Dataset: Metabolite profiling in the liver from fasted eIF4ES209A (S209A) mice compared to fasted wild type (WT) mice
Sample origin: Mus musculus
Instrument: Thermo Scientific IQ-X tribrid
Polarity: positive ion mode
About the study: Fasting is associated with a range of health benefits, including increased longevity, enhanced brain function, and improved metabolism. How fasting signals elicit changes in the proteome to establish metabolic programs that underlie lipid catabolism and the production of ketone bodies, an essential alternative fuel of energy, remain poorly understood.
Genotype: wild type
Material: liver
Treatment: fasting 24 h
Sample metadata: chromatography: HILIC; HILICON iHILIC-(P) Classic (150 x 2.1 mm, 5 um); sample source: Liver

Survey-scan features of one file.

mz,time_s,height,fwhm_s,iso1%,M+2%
264.123,318,4.2e4,8,-,-
175.023,318,4.2e4,6,-,-
200.103,318,3.7e4,6,-,-
189.087,320,4.1e5,9,-,-
157.097,320,3.5e5,14,-,-
166.053,320,1.8e5,11,-,-
160.097,320,1.5e5,17,-,-
631.123,320,1.3e5,8,-,-
232.155,320,1.1e5,15,-,-
70.065,320,8.0e4,11,-,-
146.027,320,7.7e4,9,-,-
198.088,320,7.6e4,6,-,-
427.140,320,6.2e4,17,-,-
139.087,320,5.3e4,8,-,-
217.119,320,4.7e4,14,-,-
141.065,320,4.7e4,22,-,-
479.192,320,4.4e4,11,-,-
198.043,320,3.7e4,20,-,-
148.043,321,5.3e5,11,-,-
122.081,321,4.0e5,11,7,-
90.091,321,2.7e5,12,-,-
102.055,321,2.7e5,11,-,-
240.096,321,2.6e5,9,-,-
102.037,321,2.1e5,9,12,-
346.101,321,1.3e5,11,-,-
393.170,321,1.3e5,11,-,-
401.251,321,1.2e5,12,-,-
136.043,321,8.0e4,9,-,-
100.051,321,5.7e4,8,-,-
87.026,321,5.5e4,9,-,-
186.129,321,4.2e4,20,-,-
250.051,323,3.3e5,15,-,-
119.016,323,2.4e5,12,-,-
300.127,323,1.8e5,5,-,-
111.055,323,1.5e5,55,-,-
194.102,323,1.1e5,12,-,-
212.107,323,1.1e5,12,-,-
277.140,323,1.1e5,12,-,-
288.144,323,9.8e4,8,-,-
256.070,323,9.3e4,9,-,-
